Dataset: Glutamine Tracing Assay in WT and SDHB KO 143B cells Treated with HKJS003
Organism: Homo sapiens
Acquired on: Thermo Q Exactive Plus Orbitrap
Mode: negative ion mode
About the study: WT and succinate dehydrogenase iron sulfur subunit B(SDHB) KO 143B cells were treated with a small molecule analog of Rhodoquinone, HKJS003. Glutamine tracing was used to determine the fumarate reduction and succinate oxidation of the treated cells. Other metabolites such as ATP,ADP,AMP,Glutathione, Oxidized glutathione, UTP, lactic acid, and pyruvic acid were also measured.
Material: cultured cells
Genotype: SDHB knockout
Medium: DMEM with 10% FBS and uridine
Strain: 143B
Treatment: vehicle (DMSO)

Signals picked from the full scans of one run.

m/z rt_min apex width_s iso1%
318.010 7.39 2.0e5 9 -
362.957 7.39 7.9e4 7 -
136.891 7.41 2.8e5 38 -
360.011 7.41 2.1e5 7 -
201.802 7.41 1.0e5 7 -
328.169 7.41 9.7e4 13 -
141.030 7.41 8.2e4 25 -
110.975 7.41 7.4e4 13 -
251.128 7.41 6.8e4 10 -
195.033 7.41 5.7e4 6 -
254.882 7.41 5.6e4 10 -
239.069 7.41 5.4e4 4 -
228.064 7.41 5.1e4 7 -
328.116 7.41 5.1e4 14 -
321.004 7.42 3.3e5 9 5
303.002 7.42 2.8e5 7 6
284.115 7.42 1.1e5 7 -
253.121 7.42 8.8e4 38 -
369.121 7.42 6.6e4 9 -
464.982 7.42 5.1e4 6 -
209.934 7.44 4.0e5 12 -
78.958 7.44 2.6e5 6 -
168.831 7.44 2.4e5 23 -
211.931 7.44 1.6e5 10 -
150.886 7.44 1.6e5 19 -
144.865 7.44 1.5e5 17 -
94.003 7.44 1.5e5 6 -
200.806 7.44 1.4e5 17 -
201.088 7.44 1.2e5 12 -
438.985 7.44 1.0e5 6 14
137.046 7.44 8.9e4 9 -
212.928 7.44 8.4e4 10 -
104.024 7.44 8.2e4 9 -
146.863 7.44 7.7e4 16 -
360.961 7.44 7.2e4 7 -
154.880 7.44 6.9e4 13 -
152.072 7.44 6.1e4 9 -
212.839 7.44 5.5e4 10 -
110.925 7.44 5.4e4 10 -
287.912 7.44 2.1e5 16 -
192.051 7.46 2.4e5 12 -
138.874 7.46 2.3e5 13 -
268.801 7.46 1.8e5 14 -
406.903 7.46 1.6e5 14 26
266.804 7.46 1.0e5 13 -
140.872 7.46 9.3e4 12 -
232.094 7.46 8.0e4 16 -
383.143 7.46 7.2e4 13 20
315.905 7.46 6.5e4 20 -
202.803 7.46 5.7e4 12 -
119.072 7.46 5.7e4 6 -
556.966 7.46 5.4e4 9 -
342.960 7.46 5.3e4 6 -
338.966 7.47 1.9e5 7 20
252.055 7.47 1.7e5 11 -
349.017 7.47 1.3e5 7 -
244.167 7.47 1.2e5 10 9
302.990 7.47 1.1e5 7 12
426.995 7.47 7.1e4 7 -
136.877 7.48 2.1e5 13 -
152.883 7.48 2.1e5 17 -
193.013 7.48 2.1e5 13 -
335.903 7.48 8.7e4 17 -
173.957 7.48 5.0e4 6 -
272.795 7.48 4.9e4 9 -
311.094 7.49 2.0e5 21 -
78.958 7.51 3.8e5 19 -
276.932 7.51 3.3e5 22 -
169.097 7.51 3.1e5 22 -
114.030 7.51 3.0e5 14 -
336.899 7.51 2.8e5 20 23
145.061 7.51 2.4e5 12 -
311.912 7.51 2.2e5 21 -
329.923 7.51 2.1e5 17 -
233.924 7.51 1.9e5 21 -
97.003 7.51 1.8e5 14 -
257.925 7.51 1.8e5 20 -
270.798 7.51 1.5e5 10 -
174.946 7.51 1.5e5 20 -
275.936 7.51 1.1e5 19 -
419.117 7.51 9.1e4 13 -
362.027 7.51 9.0e4 12 -
116.003 7.51 8.7e4 13 -
328.925 7.51 8.6e4 19 -
307.073 7.51 6.7e4 20 -
190.892 7.51 6.7e4 16 -
284.775 7.51 6.6e4 12 -
441.001 7.51 5.9e4 14 -
369.128 7.51 5.7e4 13 -
380.906 7.51 5.2e4 17 31
192.889 7.51 5.2e4 6 -
306.077 7.51 2.4e5 21 7
220.049 7.51 2.2e5 17 -
420.109 7.51 1.9e5 14 -
259.921 7.51 1.2e5 19 -
260.918 7.51 6.3e4 19 -
363.023 7.53 3.2e5 13 18
155.910 7.53 2.2e5 23 -
157.907 7.53 1.6e5 23 -
108.901 7.53 1.5e5 27 -
163.039 7.53 1.0e5 29 -
251.945 7.53 9.0e4 19 -
371.009 7.53 7.7e4 13 -
366.886 7.53 7.5e4 20 22
389.020 7.53 6.3e4 12 -
146.058 7.53 6.1e4 6 -
203.057 7.53 5.5e4 6 -
242.961 7.54 5.2e4 19 -
356.916 7.54 4.9e4 17 21
292.892 7.56 1.6e5 18 -
206.072 7.56 1.2e5 12 -
371.137 7.56 7.2e4 9 -
149.035 7.56 7.0e4 6 -
277.932 7.56 7.0e4 19 -
111.055 7.56 6.8e4 6 -
162.030 7.56 6.5e4 6 -
396.865 7.56 5.9e4 19 -
445.158 7.56 5.2e4 12 -
316.902 7.56 5.1e4 10 -
304.016 7.56 5.0e4 16 -
248.054 7.56 1.8e5 21 -
196.064 7.58 1.5e5 22 -
267.035 7.58 1.1e5 14 -
103.034 7.58 7.7e4 14 -
288.120 7.58 6.3e4 12 -
76.003 7.58 5.1e4 6 -
286.046 7.59 5.9e4 3 -
131.889 7.61 2.6e5 19 -
310.902 7.61 2.1e5 19 -
199.953 7.61 1.3e5 19 -
144.869 7.61 1.2e5 19 -
348.888 7.61 1.1e5 16 -
253.942 7.61 6.9e4 20 -
302.928 7.61 6.3e4 16 -
110.925 7.61 6.1e4 13 -
320.093 7.61 7.6e4 13 -
268.914 7.61 5.7e4 12 -
252.942 7.63 3.3e5 20 -
197.957 7.63 2.9e5 17 -
346.891 7.63 2.3e5 17 -
234.931 7.63 1.7e5 18 -
288.877 7.63 1.4e5 13 -
348.087 7.63 9.8e4 12 -
140.975 7.63 8.5e4 12 -
442.867 7.63 5.7e4 16 -
129.892 7.65 2.8e5 19 -
132.019 7.65 1.4e5 20 -
370.869 7.65 1.1e5 17 29
147.030 7.65 1.1e5 16 -
217.072 7.65 9.0e4 14 -
200.951 7.65 8.3e4 14 -
209.067 7.65 8.2e4 12 -
115.029 7.65 7.9e4 9 -
119.060 7.65 7.5e4 10 -
230.068 7.65 7.0e4 13 -
203.069 7.65 6.2e4 12 -
227.069 7.65 6.0e4 22 -
222.078 7.65 5.8e4 4 -
100.003 7.65 5.4e4 6 -
266.081 7.65 4.9e4 12 -
208.086 7.68 1.7e5 13 -
254.939 7.68 1.5e5 19 -
110.898 7.68 1.3e5 22 -
151.062 7.68 1.2e5 26 -
89.013 7.68 1.0e5 20 -
199.062 7.68 1.0e5 22 -
156.056 7.68 1.0e5 23 -
218.068 7.68 9.7e4 7 -
193.073 7.68 9.2e4 16 -
155.035 7.68 9.0e4 13 -
72.942 7.68 8.7e4 16 -
169.051 7.68 8.2e4 13 -
142.040 7.68 8.2e4 12 -
220.083 7.68 8.1e4 12 -
199.073 7.68 7.7e4 20 -
149.035 7.68 5.9e4 12 -
87.971 7.68 5.2e4 10 -
286.880 7.70 2.1e5 13 -
161.056 7.70 1.5e5 17 -
146.866 7.70 1.3e5 19 -
70.945 7.70 9.5e4 14 -
209.094 7.70 8.8e4 12 -
195.976 7.70 8.1e4 7 -
284.032 7.70 6.3e4 6 -
236.928 7.70 5.6e4 20 -
245.125 7.70 5.3e4 7 -
284.126 7.70 4.9e4 16 -
326.065 7.73 2.8e5 10 8
160.061 7.73 2.4e5 13 -
116.034 7.73 2.4e5 36 -
176.056 7.73 2.1e5 9 -
94.003 7.73 1.9e5 11 -
112.998 7.73 1.9e5 19 -
364.890 7.73 1.7e5 21 33
312.091 7.73 1.6e5 20 -
140.046 7.73 1.6e5 22 -
154.946 7.73 1.5e5 25 -
268.902 7.73 1.5e5 6 -
250.093 7.73 1.2e5 7 -
126.030 7.73 1.2e5 33 -
189.088 7.73 1.2e5 9 -
234.922 7.73 1.1e5 22 -
203.103 7.73 9.0e4 6 -
346.879 7.73 8.7e4 19 -
153.030 7.73 7.9e4 13 -
236.078 7.73 7.0e4 7 -
289.909 7.73 7.0e4 23 -
348.877 7.73 4.9e4 7 -
282.034 7.73 3.4e5 7 -
318.010 7.73 3.2e5 7 -
438.985 7.73 9.2e4 6 22
248.071 7.73 7.5e4 17 -
344.110 7.73 5.1e4 7 -
207.089 7.75 2.4e5 16 -
158.081 7.75 2.4e5 30 -
121.032 7.75 2.2e5 22 -
187.097 7.75 1.9e5 39 -
192.066 7.75 1.8e5 16 -
218.103 7.75 1.7e5 39 -
213.971 7.75 1.6e5 6 -
360.011 7.75 1.6e5 6 -
205.052 7.75 1.6e5 6 -
105.018 7.75 1.6e5 29 -
241.029 7.75 1.5e5 6 -
102.018 7.75 1.4e5 30 -
211.931 7.75 1.3e5 6 -
238.128 7.75 1.2e5 10 11
247.041 7.75 1.1e5 20 -
238.109 7.75 9.4e4 27 -
358.126 7.75 9.1e4 9 -
329.153 7.75 8.6e4 13 15
309.096 7.75 8.3e4 6 -
210.842 7.75 7.1e4 6 -
156.041 7.75 6.6e4 12 -
198.052 7.75 6.3e4 10 -
326.041 7.75 5.2e4 4 -
243.026 7.75 5.0e4 4 -
247.920 7.75 9.7e4 4 -
132.867 7.77 2.8e5 42 -
217.018 7.77 2.2e5 9 -
169.833 7.77 2.1e5 6 -
239.077 7.77 2.0e5 12 -
211.973 7.77 1.9e5 6 -
129.018 7.77 1.1e5 40 -
258.983 7.77 1.0e5 4 -
260.980 7.77 9.7e4 5 -
200.057 7.77 9.6e4 13 -
245.924 7.77 8.8e4 6 -
355.011 7.77 8.6e4 6 -
133.045 7.77 8.6e4 10 -
170.046 7.77 8.4e4 12 -
471.079 7.77 7.4e4 6 -
245.078 7.77 6.3e4 6 -
507.056 7.77 6.1e4 6 -
243.064 7.77 5.2e4 4 -
328.914 7.77 5.2e4 14 -
229.049 7.77 5.1e4 7 -
412.073 7.77 5.0e4 4 -
369.121 7.78 1.3e5 10 14
246.922 7.80 3.1e5 7 -
88.003 7.80 3.0e5 29 -
134.864 7.80 1.7e5 14 -
217.021 7.80 1.6e5 7 -
191.019 7.80 1.3e5 10 -
195.033 7.80 8.9e4 7 -
210.945 7.80 7.9e4 9 -
297.053 7.80 6.7e4 7 -
182.046 7.80 6.3e4 6 -
244.985 7.80 4.9e4 3 -
199.804 7.82 2.8e5 6 -
248.919 7.82 2.1e5 7 -
190.073 7.82 2.0e5 22 -
329.006 7.82 1.7e5 6 -
295.055 7.82 1.4e5 7 -
112.039 7.82 1.4e5 43 -
205.072 7.82 1.4e5 17 -
188.057 7.82 1.3e5 22 -
110.975 7.82 9.7e4 11 -
353.014 7.82 8.2e4 6 -
136.862 7.82 7.6e4 13 -
127.050 7.82 7.1e4 7 -
94.040 7.82 7.1e4 6 -
366.058 7.82 5.7e4 7 -
261.067 7.82 5.6e4 7 -
331.001 7.83 9.9e4 10 34
233.968 7.83 6.6e4 7 -
293.011 7.85 3.2e5 8 -
178.006 7.85 2.6e5 9 -
111.055 7.85 1.6e5 28 -
134.071 7.85 1.4e5 7 -
76.003 7.85 1.4e5 10 -
118.045 7.85 1.1e5 7 -
330.003 7.85 9.2e4 7 -
131.070 7.85 9.0e4 23 -
115.014 7.85 8.4e4 6 -
146.054 7.85 7.6e4 7 -
98.035 7.85 7.5e4 24 -
167.057 7.85 6.8e4 9 -
215.067 7.85 6.5e4 6 -
275.000 7.85 6.2e4 7 -
144.110 7.85 5.9e4 6 -
206.163 7.85 5.7e4 6 -
74.992 7.85 5.5e4 10 -
140.033 7.85 5.5e4 6 -
159.102 7.85 5.0e4 9 -
136.990 7.87 2.1e5 43 -
118.045 7.87 1.7e5 6 -
295.007 7.87 1.2e5 8 -
317.050 7.87 9.2e4 4 -
135.011 7.87 8.5e4 7 -
686.100 7.87 7.2e4 10 33
180.066 7.87 5.4e4 7 -
277.033 7.87 5.4e4 10 -
412.088 7.87 1.3e5 7 -
293.029 7.87 1.2e5 7 -
400.131 7.87 9.6e4 4 -
445.083 7.87 7.5e4 16 -
414.083 7.87 5.3e4 7 -
72.008 7.89 3.9e5 14 -
200.053 7.89 3.2e5 7 -
194.049 7.89 1.3e5 7 -
116.927 7.89 1.1e5 10 -
158.043 7.89 1.1e5 7 -
144.066 7.89 1.0e5 33 -
275.065 7.89 9.2e4 6 -
378.137 7.89 8.3e4 6 -
463.094 7.89 8.3e4 13 -
199.133 7.89 7.9e4 19 -
145.086 7.89 7.2e4 13 -
158.030 7.89 6.7e4 6 -
491.233 7.89 6.4e4 13 -
329.139 7.89 5.2e4 6 -
238.010 7.89 4.9e4 4 -
305.104 7.90 2.1e5 11 -
281.073 7.90 1.1e5 5 -
548.173 7.90 9.4e4 20 -
358.136 7.90 6.9e4 7 -
413.085 7.90 6.0e4 7 -
245.095 7.90 5.7e4 10 -
430.157 7.92 2.8e5 7 20
142.050 7.92 2.0e5 31 -
212.054 7.92 1.4e5 9 -
203.028 7.92 1.3e5 6 -
239.140 7.92 1.2e5 44 10
374.094 7.92 1.0e5 7 9
546.173 7.92 1.0e5 20 -
292.017 7.92 1.0e5 7 -
329.040 7.92 6.7e4 7 -
105.037 7.92 6.1e4 7 -
180.989 7.92 5.6e4 6 -
340.071 7.92 5.1e4 7 -
278.982 7.92 4.9e4 6 -
460.107 7.92 6.7e4 7 34
499.148 7.92 6.1e4 13 19
139.984 7.94 3.2e5 14 -
78.958 7.94 3.2e5 4 -
312.047 7.94 1.7e5 5 -
249.109 7.94 1.6e5 9 -
295.103 7.94 1.4e5 7 -
119.047 7.94 1.3e5 11 -
256.120 7.94 1.1e5 10 -
108.044 7.94 8.3e4 19 -
91.039 7.94 7.0e4 17 -
141.016 7.94 6.7e4 6 -
115.050 7.94 6.7e4 9 -
331.555 7.94 5.8e4 11 -
547.170 7.96 4.1e5 18 -
211.083 7.96 4.0e5 13 -
118.045 7.96 1.9e5 10 -
213.186 7.96 1.8e5 27 -
169.097 7.96 1.6e5 24 -
271.102 7.96 1.2e5 7 -
217.119 7.96 8.9e4 7 -
80.010 7.96 5.7e4 10 -
353.090 7.96 5.3e4 13 -
133.045 7.96 5.3e4 6 -
384.104 7.96 5.0e4 6 -
137.035 7.99 2.9e5 44 -
178.061 7.99 1.3e5 10 -
213.078 7.99 1.2e5 13 -
174.078 7.99 1.1e5 9 -
169.051 7.99 1.1e5 7 -
173.117 7.99 8.8e4 19 -
221.154 7.99 7.9e4 27 -
282.252 7.99 7.5e4 58 -
213.149 7.99 6.6e4 10 -
354.073 7.99 6.0e4 16 -
311.118 7.99 5.6e4 7 -
243.055 7.99 5.5e4 16 -
228.089 7.99 1.4e5 6 -
226.073 7.99 8.5e4 9 -
269.116 7.99 5.7e4 9 -
227.105 7.99 5.4e4 6 -
192.988 8.01 2.7e5 13 -
149.046 8.01 2.5e5 10 -
152.046 8.01 1.7e5 18 -
200.094 8.01 1.4e5 11 -
119.060 8.01 1.4e5 11 -
110.071 8.01 1.4e5 14 -
237.089 8.01 1.1e5 19 -
